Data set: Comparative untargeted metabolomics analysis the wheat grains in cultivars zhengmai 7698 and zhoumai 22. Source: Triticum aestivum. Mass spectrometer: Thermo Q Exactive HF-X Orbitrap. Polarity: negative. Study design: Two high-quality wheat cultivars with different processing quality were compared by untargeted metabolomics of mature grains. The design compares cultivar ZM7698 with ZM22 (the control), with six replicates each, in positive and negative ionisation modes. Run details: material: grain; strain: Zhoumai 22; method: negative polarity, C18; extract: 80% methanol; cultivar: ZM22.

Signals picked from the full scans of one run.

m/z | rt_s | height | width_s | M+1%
565.1619 | 453 | 2.4e6 | 7 | 27
275.2019 | 454 | 6.8e6 | 7 | 21
633.1496 | 454 | 1.4e6 | 7 | 26
360.2548 | 454 | 1.3e6 | 5 | -
235.1702 | 454 | 2.4e6 | 5 | -
556.3260 | 456 | 6.5e6 | 5 | 25
496.3050 | 456 | 3.2e6 | 5 | 26
306.2076 | 456 | 1.4e6 | 5 | -
363.2158 | 456 | 3.3e6 | 4 | 20
256.1919 | 458 | 2.3e6 | 4 | -
269.2124 | 459 | 9.3e6 | 8 | 17
243.1965 | 459 | 3.8e6 | 5 | 16
304.9142 | 459 | 1.8e6 | 87 | -
295.1915 | 460 | 2.4e6 | 6 | 19
383.2418 | 460 | 3.8e6 | 4 | 19
215.1649 | 460 | 1.6e6 | 4 | -
362.2915 | 461 | 1.7e6 | 4 | -
475.3433 | 461 | 1.5e6 | 15 | 34
358.2601 | 462 | 1.9e6 | 8 | -
199.1334 | 462 | 1.5e6 | 5 | -
399.2181 | 462 | 1.7e6 | 4 | 27
165.0401 | 463 | 7.4e6 | 4 | -
285.2073 | 463 | 3.4e6 | 5 | 18
149.0086 | 463 | 3.2e6 | 4 | -
307.1895 | 463 | 2.2e6 | 5 | 18
397.1386 | 468 | 3.3e6 | 8 | 25
429.1871 | 469 | 2.5e6 | 5 | 29
497.1750 | 469 | 1.9e6 | 5 | 19
872.5644 | 469 | 1.5e6 | 55 | -
391.2704 | 469 | 1.8e6 | 4 | 26
565.1622 | 469 | 1.6e6 | 5 | -
407.2032 | 470 | 1.9e6 | 8 | -
339.2153 | 470 | 8.3e6 | 8 | 21
475.1908 | 470 | 1.4e6 | 6 | -
315.1944 | 471 | 3.8e6 | 8 | 22
317.1734 | 471 | 2.8e6 | 4 | -
744.5558 | 471 | 2.2e6 | 55 | -
295.1918 | 472 | 4.9e6 | 4 | 19
518.9671 | 472 | 3.0e6 | 5 | -
447.1978 | 472 | 2.7e6 | 4 | 23
363.2536 | 472 | 1.9e6 | 5 | 24
562.9571 | 472 | 1.6e6 | 5 | -
315.1580 | 472 | 1.5e6 | 5 | -
449.2521 | 472 | 1.3e6 | 8 | -
379.2102 | 472 | 9.7e6 | 5 | 22
311.2228 | 472 | 6.8e6 | 5 | 21
515.1853 | 472 | 1.7e6 | 4 | -
837.4901 | 472 | 1.6e6 | 31 | -
567.1778 | 473 | 8.2e6 | 6 | 27
767.5323 | 473 | 6.0e6 | 35 | 25
802.5613 | 473 | 5.9e6 | 65 | 47
747.5150 | 473 | 2.7e6 | 35 | 29
353.1863 | 473 | 2.4e6 | 5 | -
195.1384 | 473 | 2.3e6 | 5 | -
771.1406 | 473 | 1.9e6 | 6 | -
613.4453 | 473 | 5.1e6 | 4 | 36
770.5066 | 473 | 4.9e6 | 61 | -
635.1658 | 473 | 4.7e6 | 5 | 22
317.2097 | 473 | 4.1e6 | 5 | 25
760.5589 | 473 | 3.4e6 | 31 | -
703.1530 | 473 | 2.7e6 | 6 | 30
493.1741 | 473 | 2.4e6 | 3 | -
805.4873 | 473 | 2.4e6 | 36 | 39
767.4879 | 473 | 2.2e6 | 20 | 39
425.1860 | 473 | 1.9e6 | 5 | -
561.1610 | 473 | 1.7e6 | 6 | -
629.1486 | 473 | 1.6e6 | 5 | -
599.3604 | 473 | 1.5e6 | 3 | -
489.2856 | 473 | 1.5e6 | 3 | -
839.1278 | 473 | 1.3e6 | 6 | -
297.1528 | 474 | 7.5e6 | 8 | -
379.1802 | 474 | 3.4e6 | 6 | 20
681.4325 | 474 | 2.1e6 | 3 | -
399.2177 | 474 | 1.8e6 | 5 | -
769.5614 | 474 | 1.8e6 | 23 | -
740.5246 | 474 | 1.4e6 | 22 | 53
977.7416 | 474 | 1.3e6 | 13 | -
651.3532 | 474 | 4.8e6 | 5 | 35
323.1066 | 474 | 4.4e6 | 6 | -
719.3406 | 474 | 3.4e6 | 3 | 36
1048.7259 | 474 | 2.6e6 | 5 | 60
801.5490 | 474 | 2.2e6 | 29 | -
276.1604 | 474 | 1.8e6 | 5 | -
813.4914 | 474 | 1.8e6 | 45 | -
855.3150 | 474 | 1.7e6 | 4 | 38
621.2728 | 475 | 3.8e6 | 4 | 33
689.2602 | 475 | 3.4e6 | 5 | 37
531.0810 | 475 | 3.0e6 | 5 | 20
757.2476 | 475 | 2.6e6 | 4 | 35
787.3279 | 475 | 2.3e6 | 4 | -
221.6662 | 475 | 2.2e6 | 2 | -
325.1032 | 475 | 1.7e6 | 6 | -
581.3498 | 475 | 1.6e6 | 5 | 48
605.0853 | 476 | 6.9e6 | 7 | 25
673.0733 | 476 | 4.8e6 | 6 | 26
463.0933 | 476 | 4.6e6 | 5 | 16
431.2437 | 476 | 4.3e6 | 4 | 32
362.2031 | 476 | 2.5e6 | 7 | -
809.0488 | 476 | 2.0e6 | 7 | -
221.1156 | 476 | 1.5e6 | 5 | -
